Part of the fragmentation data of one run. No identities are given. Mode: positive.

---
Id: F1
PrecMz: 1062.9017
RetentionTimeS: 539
mz_array: [413.267, 672.626, 1045.833, 1062.900]
intensity_array: [0.10, 1.00, 0.02, 0.73]

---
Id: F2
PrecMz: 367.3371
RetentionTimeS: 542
mz_array: [88.113, 89.116, 241.193, 280.101, 322.305, 322.323, 367.338]
intensity_array: [1.00, 0.34, 0.01, 0.03, 0.02, 0.02, 0.18]

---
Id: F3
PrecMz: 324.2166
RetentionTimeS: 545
mz_array: [86.101, 86.105, 88.111, 88.115, 115.080, 149.021, 149.045, 205.091, 208.083, 263.991, 279.159, 307.178, 324.219]
intensity_array: [0.04, 0.01, 0.01, 0.01, 0.01, 0.52, 0.02, 0.18, 0.03, 0.01, 0.43, 0.04, 1.00]

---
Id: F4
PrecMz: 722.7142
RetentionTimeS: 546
mz_array: [59.062, 369.347, 423.349, 425.364, 449.362, 463.377, 477.404, 521.442, 561.489, 575.501, 589.517, 607.570, 704.714, 722.709]
intensity_array: [0.12, 0.04, 0.06, 0.18, 0.05, 0.07, 0.04, 0.03, 0.06, 0.08, 0.04, 0.03, 0.02, 1.00]

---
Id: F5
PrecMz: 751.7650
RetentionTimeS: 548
mz_array: [59.061, 88.113, 89.117, 264.264, 646.650, 664.670, 664.698, 751.764]
intensity_array: [0.05, 0.28, 0.01, 0.02, 0.14, 0.05, 0.01, 1.00]

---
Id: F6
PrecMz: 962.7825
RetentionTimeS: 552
mz_array: [285.222, 309.219, 339.286, 599.502, 601.518, 623.501, 625.519, 627.529, 645.489, 647.499, 647.529, 904.713, 927.739, 945.755]
intensity_array: [0.02, 0.03, 0.03, 0.07, 0.42, 0.07, 0.14, 0.03, 0.06, 0.04, 0.02, 0.02, 1.00, 0.06]

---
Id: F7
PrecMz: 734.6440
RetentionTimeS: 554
mz_array: [184.072, 303.237, 367.340, 369.351, 437.390, 461.373, 495.443, 547.470, 551.502, 575.499, 671.570, 716.648, 717.714, 734.640]
intensity_array: [0.04, 0.01, 0.01, 0.24, 0.01, 0.02, 0.03, 0.01, 0.03, 0.01, 0.03, 0.04, 0.01, 1.00]

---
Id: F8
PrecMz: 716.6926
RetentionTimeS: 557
mz_array: [59.062, 714.371, 716.691]
intensity_array: [0.15, 0.01, 1.00]

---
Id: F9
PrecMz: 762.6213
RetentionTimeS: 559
mz_array: [184.075, 463.379, 465.394, 467.411, 491.412, 517.426, 519.438, 545.458, 547.473, 573.490, 575.504, 601.519, 680.622, 745.631]
intensity_array: [0.07, 0.51, 1.00, 0.09, 0.45, 0.13, 0.24, 0.35, 0.10, 0.41, 0.09, 0.53, 0.85, 0.20]

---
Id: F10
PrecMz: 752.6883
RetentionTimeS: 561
mz_array: [88.113, 89.117, 165.091, 361.271, 392.298, 453.396, 454.392, 480.420, 685.665, 692.504, 693.446, 711.407, 734.743, 752.686]
intensity_array: [0.16, 0.01, 0.01, 0.01, 0.01, 0.01, 0.01, 0.01, 0.01, 0.01, 0.01, 0.01, 0.01, 1.00]

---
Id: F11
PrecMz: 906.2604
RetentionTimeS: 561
mz_array: [207.034, 221.084, 266.999, 281.051, 295.103, 341.018, 355.070, 415.038, 429.089, 489.053, 503.107, 651.143, 889.237, 906.261]
intensity_array: [0.01, 0.03, 0.01, 0.03, 0.01, 0.04, 0.11, 0.01, 0.17, 0.01, 0.02, 0.01, 0.01, 1.00]

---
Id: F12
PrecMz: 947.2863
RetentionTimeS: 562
mz_array: [59.063, 947.286]
intensity_array: [0.03, 1.00]

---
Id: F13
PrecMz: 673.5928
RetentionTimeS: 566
mz_array: [135.117, 147.114, 161.131, 175.150, 189.167, 203.178, 215.175, 243.209, 257.224, 305.248, 367.337, 369.350, 385.304, 673.586]
intensity_array: [0.02, 0.03, 0.02, 0.02, 0.02, 0.02, 0.03, 0.03, 0.02, 0.06, 0.13, 0.84, 0.02, 1.00]

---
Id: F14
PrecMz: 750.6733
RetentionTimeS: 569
mz_array: [88.113, 451.379, 453.394, 477.393, 479.412, 491.408, 493.424, 505.422, 521.456, 549.488, 561.484, 563.505, 575.504, 750.669]
intensity_array: [0.12, 0.03, 0.04, 0.05, 0.02, 0.02, 0.03, 0.01, 0.01, 0.07, 0.02, 0.01, 0.02, 1.00]

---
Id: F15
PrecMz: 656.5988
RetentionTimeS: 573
mz_array: [135.117, 259.237, 271.229, 309.044, 369.351, 377.130, 411.341, 439.375, 549.281, 591.367, 621.423, 639.428, 639.565, 656.592]
intensity_array: [0.03, 0.04, 0.09, 0.05, 1.00, 0.03, 0.05, 0.09, 0.03, 0.07, 0.03, 0.04, 0.20, 0.51]

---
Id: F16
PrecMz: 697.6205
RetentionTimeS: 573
mz_array: [59.061, 59.068, 369.348, 370.353, 370.365, 580.556, 581.238, 582.549, 582.572, 623.584, 637.314, 697.621]
intensity_array: [0.03, 0.02, 0.06, 0.03, 0.04, 0.09, 0.06, 0.21, 0.01, 0.03, 0.03, 1.00]

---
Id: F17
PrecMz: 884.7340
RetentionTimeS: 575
mz_array: [184.073, 549.484, 573.485, 575.503, 587.467, 597.483, 599.503, 600.503, 601.521, 611.464, 625.519, 849.702, 867.706, 884.744]
intensity_array: [0.01, 0.01, 0.21, 0.42, 0.01, 0.01, 0.02, 0.01, 0.03, 0.02, 0.03, 0.02, 0.14, 1.00]

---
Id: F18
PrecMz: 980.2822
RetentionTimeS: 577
mz_array: [147.065, 207.031, 221.083, 281.050, 295.102, 341.017, 355.069, 369.120, 415.035, 429.088, 503.107, 963.250, 977.148, 980.279]
intensity_array: [0.01, 0.01, 0.03, 0.07, 0.01, 0.03, 0.07, 0.01, 0.02, 0.12, 0.10, 0.02, 0.01, 1.00]

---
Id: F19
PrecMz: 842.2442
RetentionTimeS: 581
mz_array: [355.070, 521.453, 522.463, 542.426, 545.453, 548.482, 574.482, 599.513, 600.505, 601.514, 602.512, 824.693, 825.711, 842.240]
intensity_array: [0.42, 0.53, 0.81, 0.30, 0.83, 0.31, 0.50, 0.30, 0.36, 0.39, 0.36, 0.44, 0.32, 1.00]

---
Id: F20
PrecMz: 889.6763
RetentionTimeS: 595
mz_array: [88.112, 89.116, 575.504, 576.503, 577.522, 578.522, 601.518, 602.519, 603.526, 603.556, 604.537, 823.675, 872.734, 889.668]
intensity_array: [0.14, 0.02, 0.04, 0.06, 0.01, 0.02, 0.10, 0.22, 0.01, 0.01, 0.06, 0.01, 0.03, 1.00]

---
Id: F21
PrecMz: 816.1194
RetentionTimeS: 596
mz_array: [125.001, 184.072, 185.075, 282.056, 519.444, 571.486, 575.515, 577.494, 577.523, 755.763, 758.586, 797.645, 799.679]
intensity_array: [0.10, 1.00, 0.06, 0.03, 0.03, 0.03, 0.03, 0.03, 0.12, 0.06, 0.11, 0.05, 0.26]

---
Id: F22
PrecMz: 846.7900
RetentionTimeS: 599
mz_array: [546.461, 547.469, 548.475, 549.477, 550.491, 551.493, 572.476, 573.482, 574.491, 575.495, 599.504, 600.507, 601.510, 829.720]
intensity_array: [0.19, 0.52, 0.97, 1.00, 0.21, 0.23, 0.12, 0.21, 0.31, 0.35, 0.15, 0.61, 0.81, 0.79]

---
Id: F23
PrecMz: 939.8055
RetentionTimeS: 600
mz_array: [88.113, 342.303, 347.192, 599.501, 602.509, 604.539, 618.523, 624.501, 626.518, 627.537, 628.537, 661.474, 904.741, 922.758]
intensity_array: [0.19, 0.08, 0.09, 0.08, 0.06, 0.08, 0.07, 0.16, 0.12, 0.43, 0.99, 0.08, 0.08, 1.00]

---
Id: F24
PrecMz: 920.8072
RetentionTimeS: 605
mz_array: [311.239, 313.272, 337.274, 339.289, 573.488, 575.503, 599.504, 601.519, 621.489, 623.504, 625.520, 647.504, 649.520, 903.745]
intensity_array: [0.09, 0.05, 0.06, 0.05, 0.14, 1.00, 0.33, 0.28, 0.18, 0.37, 0.14, 0.35, 0.10, 0.44]

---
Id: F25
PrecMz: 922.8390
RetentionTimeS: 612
mz_array: [269.227, 287.238, 313.258, 337.275, 339.290, 575.503, 599.503, 601.518, 603.533, 623.504, 625.519, 649.519, 887.749, 905.760]
intensity_array: [0.08, 0.12, 0.11, 0.11, 0.12, 0.47, 0.11, 1.00, 0.17, 0.50, 0.67, 0.47, 0.08, 0.74]

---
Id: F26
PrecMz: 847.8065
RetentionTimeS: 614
mz_array: [547.471, 548.476, 549.488, 550.491, 551.504, 552.507, 573.487, 574.491, 575.503, 576.506, 578.522, 601.519, 602.523, 830.733]
intensity_array: [0.23, 0.42, 0.45, 0.76, 0.21, 0.36, 0.53, 1.00, 0.30, 0.63, 0.12, 0.17, 0.41, 0.31]

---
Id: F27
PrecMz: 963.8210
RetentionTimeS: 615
mz_array: [59.062, 599.494, 601.499, 601.529, 877.753, 878.734, 881.718, 903.750, 905.751, 919.742, 928.818, 946.818, 960.743, 963.818]
intensity_array: [0.04, 0.01, 0.01, 0.01, 0.01, 0.16, 0.01, 0.11, 0.07, 0.01, 0.01, 0.01, 0.01, 1.00]

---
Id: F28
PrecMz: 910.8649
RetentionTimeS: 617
mz_array: [264.269, 563.500, 577.518, 589.519, 601.520, 611.501, 612.604, 613.515, 623.505, 625.518, 637.518, 651.534, 892.847, 893.759]
intensity_array: [0.08, 0.20, 0.19, 0.82, 0.09, 0.28, 0.19, 0.18, 0.15, 0.18, 0.20, 0.11, 1.00, 0.50]

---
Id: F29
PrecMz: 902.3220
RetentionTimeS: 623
mz_array: [578.523, 579.527, 580.527, 597.862, 601.518, 602.520, 603.530, 604.535, 613.894, 627.530, 628.524, 884.779, 885.776, 902.328]
intensity_array: [0.47, 0.70, 0.62, 0.38, 0.49, 1.00, 0.46, 0.42, 0.23, 0.20, 0.20, 0.42, 0.23, 0.67]

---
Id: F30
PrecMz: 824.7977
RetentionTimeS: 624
mz_array: [521.459, 522.460, 523.469, 524.475, 525.479, 549.490, 550.490, 551.495, 552.509, 553.510, 577.522, 578.522, 579.527, 607.556]
intensity_array: [0.03, 0.07, 0.20, 0.57, 0.52, 0.20, 0.78, 1.00, 0.23, 0.24, 0.09, 0.37, 0.50, 0.07]

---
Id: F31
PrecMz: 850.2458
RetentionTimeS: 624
mz_array: [548.470, 549.487, 550.490, 551.501, 552.506, 553.509, 575.503, 576.506, 577.513, 578.521, 579.527, 603.533, 604.538, 832.748]
intensity_array: [0.03, 0.20, 0.39, 0.30, 0.47, 0.07, 0.47, 1.00, 0.25, 0.24, 0.03, 0.05, 0.12, 0.04]

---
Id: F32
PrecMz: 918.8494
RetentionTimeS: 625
mz_array: [88.113, 612.884, 613.891, 614.895, 615.897, 918.848]
intensity_array: [0.06, 0.09, 1.00, 0.51, 0.04, 0.23]

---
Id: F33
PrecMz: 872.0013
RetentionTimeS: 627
mz_array: [571.454, 573.477, 574.490, 574.515, 575.484, 575.515, 576.504, 577.538, 597.487, 598.502, 599.497, 600.517, 854.710, 854.746]
intensity_array: [0.26, 0.53, 1.00, 0.43, 0.37, 0.46, 0.40, 0.60, 0.27, 0.81, 0.34, 0.71, 0.65, 0.73]

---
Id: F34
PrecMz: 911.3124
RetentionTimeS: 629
mz_array: [589.504, 605.843, 606.846, 607.852, 608.861, 609.865, 610.871, 611.878, 612.886, 613.891, 614.885, 911.309]
intensity_array: [0.01, 0.01, 0.12, 0.18, 0.17, 0.14, 0.10, 0.07, 0.04, 0.03, 0.01, 1.00]

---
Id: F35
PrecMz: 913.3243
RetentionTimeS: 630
mz_array: [264.268, 591.535, 592.537, 608.859, 609.866, 610.873, 611.880, 612.883, 613.887, 614.625, 625.522, 894.861, 895.867, 913.324]
intensity_array: [0.04, 0.07, 0.02, 0.23, 0.25, 0.23, 0.14, 0.08, 0.04, 0.04, 0.02, 0.19, 0.11, 1.00]

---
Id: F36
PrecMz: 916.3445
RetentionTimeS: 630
mz_array: [610.874, 611.879, 612.886, 613.892, 614.890, 913.427, 916.339]
intensity_array: [0.06, 0.51, 0.45, 0.18, 0.02, 0.01, 1.00]

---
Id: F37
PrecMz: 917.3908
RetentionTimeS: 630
mz_array: [611.877, 612.884, 613.892, 614.895]
intensity_array: [0.11, 1.00, 0.62, 0.06]

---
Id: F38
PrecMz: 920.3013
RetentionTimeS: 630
mz_array: [264.270, 612.883, 613.888, 614.894, 615.898, 616.898, 901.892, 917.371, 917.432]
intensity_array: [0.01, 0.03, 0.37, 0.84, 1.00, 0.03, 0.02, 0.01, 0.01]

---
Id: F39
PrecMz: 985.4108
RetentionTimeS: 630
mz_array: [60.082, 88.112, 102.129, 103.134, 282.043, 985.422]
intensity_array: [0.03, 0.21, 0.57, 0.07, 0.02, 1.00]

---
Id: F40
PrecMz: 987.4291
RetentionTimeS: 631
mz_array: [88.113, 89.119, 102.130, 867.719, 905.718, 905.758, 929.750, 987.427]
intensity_array: [0.10, 0.01, 0.02, 0.01, 0.04, 0.19, 0.01, 1.00]

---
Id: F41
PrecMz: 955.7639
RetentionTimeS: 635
mz_array: [577.514, 578.515, 579.527, 604.545, 605.537, 606.537, 627.532, 652.528, 653.535, 654.545, 655.552, 656.558, 938.825, 955.775]
intensity_array: [0.10, 0.06, 0.09, 0.09, 0.20, 0.12, 0.08, 0.05, 0.10, 0.15, 0.22, 0.13, 0.45, 1.00]

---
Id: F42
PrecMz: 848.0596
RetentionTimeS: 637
mz_array: [547.466, 548.485, 549.495, 550.495, 551.500, 573.501, 574.467, 574.499, 575.482, 575.512, 576.516, 601.526, 602.518, 760.569]
intensity_array: [0.24, 0.33, 0.46, 1.00, 0.36, 0.12, 0.14, 0.36, 0.10, 0.18, 0.32, 0.15, 0.18, 0.26]

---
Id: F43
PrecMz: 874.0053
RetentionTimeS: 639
mz_array: [573.502, 574.500, 575.502, 576.510, 577.516, 578.533, 591.545, 599.501, 600.509, 601.508, 602.519, 786.603, 856.748, 856.782]
intensity_array: [0.13, 0.25, 0.38, 1.00, 0.20, 0.17, 0.12, 0.28, 0.72, 0.18, 0.30, 0.28, 0.18, 0.18]

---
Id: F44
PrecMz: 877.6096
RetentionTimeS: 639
mz_array: [239.237, 265.252, 575.503, 576.508, 577.518, 578.522, 579.534, 580.537, 603.534, 604.538, 605.549, 606.549, 860.779, 874.997]
intensity_array: [0.01, 0.03, 0.16, 0.27, 0.78, 1.00, 0.16, 0.24, 0.57, 0.85, 0.02, 0.04, 0.08, 0.02]

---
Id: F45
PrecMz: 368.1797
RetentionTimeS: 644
mz_array: [88.114, 89.116, 90.116, 102.134, 148.125, 187.150, 233.224, 257.219, 322.316]
intensity_array: [1.00, 0.54, 0.08, 0.08, 0.05, 0.03, 0.12, 0.06, 0.07]

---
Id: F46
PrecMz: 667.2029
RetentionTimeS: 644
mz_array: [135.117, 147.117, 161.132, 175.148, 189.163, 203.178, 215.179, 233.227, 243.210, 257.226, 259.240, 287.274, 369.351, 370.355]
intensity_array: [0.02, 0.03, 0.03, 0.02, 0.01, 0.01, 0.01, 0.01, 0.02, 0.01, 0.01, 0.01, 1.00, 0.29]

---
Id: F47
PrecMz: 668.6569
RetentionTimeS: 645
mz_array: [135.116, 147.117, 148.120, 161.132, 162.135, 175.148, 234.230, 244.214, 259.240, 288.277, 369.352, 370.356, 371.360, 651.600]
intensity_array: [0.02, 0.02, 0.01, 0.03, 0.01, 0.01, 0.01, 0.02, 0.01, 0.01, 0.41, 1.00, 0.75, 0.01]

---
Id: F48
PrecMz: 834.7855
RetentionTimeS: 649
mz_array: [184.072, 535.497, 535.523, 537.519, 561.521, 563.523, 563.543, 575.501, 577.529, 589.545, 774.576, 817.756, 817.795, 834.784]
intensity_array: [0.16, 0.09, 0.04, 0.55, 0.68, 0.20, 0.10, 0.22, 0.05, 0.10, 0.07, 0.13, 0.06, 1.00]

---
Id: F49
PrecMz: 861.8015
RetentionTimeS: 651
mz_array: [561.530, 562.519, 563.549, 564.537, 577.521, 579.539, 587.533, 588.532, 588.552, 590.529, 604.542, 605.551, 844.767, 861.795]
intensity_array: [0.03, 0.04, 0.04, 0.06, 0.26, 0.36, 0.03, 0.04, 0.04, 0.03, 0.06, 0.27, 0.04, 1.00]

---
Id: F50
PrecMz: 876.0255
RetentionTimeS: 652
mz_array: [263.237, 575.503, 576.507, 577.518, 578.522, 601.521, 602.522, 603.535, 604.536, 858.768]
intensity_array: [0.03, 0.46, 0.93, 0.45, 0.87, 0.39, 1.00, 0.07, 0.11, 0.20]

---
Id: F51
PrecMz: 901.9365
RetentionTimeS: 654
mz_array: [263.239, 339.291, 577.533, 599.506, 600.504, 601.522, 602.519, 603.534, 604.540, 628.542, 629.545, 884.734, 884.784, 898.929]
intensity_array: [0.03, 0.03, 0.05, 0.06, 0.11, 0.61, 1.00, 0.35, 0.51, 0.05, 0.03, 0.06, 0.20, 0.05]

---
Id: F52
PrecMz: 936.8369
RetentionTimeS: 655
mz_array: [88.113, 591.565, 651.535, 933.811, 933.885]
intensity_array: [1.00, 0.07, 0.03, 0.03, 0.02]

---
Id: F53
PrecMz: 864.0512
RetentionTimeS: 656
mz_array: [563.539, 564.544, 577.520, 578.520, 579.529, 589.554, 590.557, 592.558, 603.546, 604.537, 604.558, 606.537, 618.579, 846.798]
intensity_array: [0.53, 0.98, 0.15, 0.24, 0.03, 0.44, 1.00, 0.01, 0.03, 0.05, 0.01, 0.01, 0.02, 0.32]

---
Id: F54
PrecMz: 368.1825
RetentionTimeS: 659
mz_array: [88.113, 89.117, 90.116, 102.126, 199.971, 229.194, 247.233, 259.238, 267.137, 281.106, 302.137]
intensity_array: [1.00, 0.46, 0.07, 0.06, 0.01, 0.03, 0.01, 0.11, 0.03, 0.13, 0.02]

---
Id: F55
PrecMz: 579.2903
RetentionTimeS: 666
mz_array: [301.141, 579.292]
intensity_array: [1.00, 0.16]

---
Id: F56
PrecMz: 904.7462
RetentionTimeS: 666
mz_array: [341.297, 551.511, 577.500, 577.521, 602.512, 603.532, 604.536, 605.549, 606.554, 607.564, 631.570, 887.801]
intensity_array: [0.02, 0.03, 0.02, 0.04, 0.03, 0.64, 0.08, 1.00, 0.03, 0.07, 0.09, 0.03]

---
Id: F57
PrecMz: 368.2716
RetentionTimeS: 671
mz_array: [88.113, 89.116, 90.118, 102.127, 199.964, 323.315, 368.268]
intensity_array: [1.00, 0.43, 0.07, 0.01, 0.03, 0.03, 0.53]

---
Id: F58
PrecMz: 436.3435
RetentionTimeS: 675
mz_array: [88.108, 88.114, 113.063, 113.130, 149.023, 167.030, 167.046, 261.141, 279.151, 377.134, 391.286, 395.095, 419.302, 436.339]
intensity_array: [0.03, 0.04, 0.05, 0.05, 0.37, 0.06, 0.05, 0.06, 0.14, 0.10, 0.60, 0.04, 0.10, 1.00]

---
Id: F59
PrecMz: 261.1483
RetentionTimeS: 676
mz_array: [95.090, 98.976, 135.117, 139.997, 160.036, 226.146]
intensity_array: [0.16, 1.00, 0.26, 0.20, 0.53, 0.62]

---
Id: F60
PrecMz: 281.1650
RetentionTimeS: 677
mz_array: [57.071, 65.037, 93.035, 121.027, 122.030, 123.035, 149.022, 150.026, 151.028, 205.084, 206.088, 207.091, 281.165]
intensity_array: [0.01, 0.01, 0.02, 0.05, 0.05, 0.03, 0.60, 0.74, 1.00, 0.05, 0.08, 0.21, 0.27]

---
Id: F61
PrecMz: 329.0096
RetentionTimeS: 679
mz_array: [98.984, 135.106, 174.993, 176.986, 177.006, 250.999, 252.991, 252.998, 253.012, 270.141, 308.972, 329.009]
intensity_array: [1.00, 0.10, 0.39, 0.34, 0.11, 0.35, 0.27, 0.38, 0.13, 0.05, 0.10, 0.88]

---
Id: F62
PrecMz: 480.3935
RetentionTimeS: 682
mz_array: [88.112, 89.116, 90.112, 102.128, 167.993, 207.025, 462.242, 463.122, 480.392]
intensity_array: [0.86, 0.44, 0.01, 0.02, 0.28, 0.01, 0.16, 0.07, 1.00]

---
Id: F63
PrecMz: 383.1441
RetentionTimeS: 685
mz_array: [102.128, 103.132, 301.140, 383.147]
intensity_array: [0.01, 0.01, 1.00, 0.10]

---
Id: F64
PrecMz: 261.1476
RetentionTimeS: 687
mz_array: [88.113, 98.975, 99.979, 139.998, 141.002, 141.038, 158.998, 159.035, 200.017, 244.175]
intensity_array: [0.07, 0.97, 0.24, 0.19, 0.19, 0.09, 0.10, 1.00, 0.34, 0.12]

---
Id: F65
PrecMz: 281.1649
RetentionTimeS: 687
mz_array: [65.039, 93.036, 121.027, 122.032, 123.033, 149.023, 150.026, 151.028, 205.088, 206.088, 207.091, 281.164]
intensity_array: [0.01, 0.01, 0.03, 0.03, 0.03, 0.59, 0.89, 1.00, 0.03, 0.09, 0.18, 0.28]

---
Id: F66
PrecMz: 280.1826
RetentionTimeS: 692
mz_array: [121.028, 122.031, 149.023, 150.026, 205.085, 206.089]
intensity_array: [0.04, 0.04, 0.99, 1.00, 0.07, 0.17]

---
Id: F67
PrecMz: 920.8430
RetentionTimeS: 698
mz_array: [367.332, 369.339, 369.353, 541.499, 621.604, 623.577, 647.585, 647.634, 647.657, 816.757, 835.637, 903.806, 903.872, 920.847]
intensity_array: [0.03, 0.03, 0.06, 0.02, 0.02, 0.67, 0.27, 0.03, 0.06, 0.02, 0.03, 0.03, 0.04, 1.00]

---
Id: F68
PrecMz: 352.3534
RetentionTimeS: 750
mz_array: [74.097, 88.112, 279.093, 352.357]
intensity_array: [1.00, 0.01, 0.02, 0.84]

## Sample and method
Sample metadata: method: positive mode QTOF; run type: pooled QC
Dataset: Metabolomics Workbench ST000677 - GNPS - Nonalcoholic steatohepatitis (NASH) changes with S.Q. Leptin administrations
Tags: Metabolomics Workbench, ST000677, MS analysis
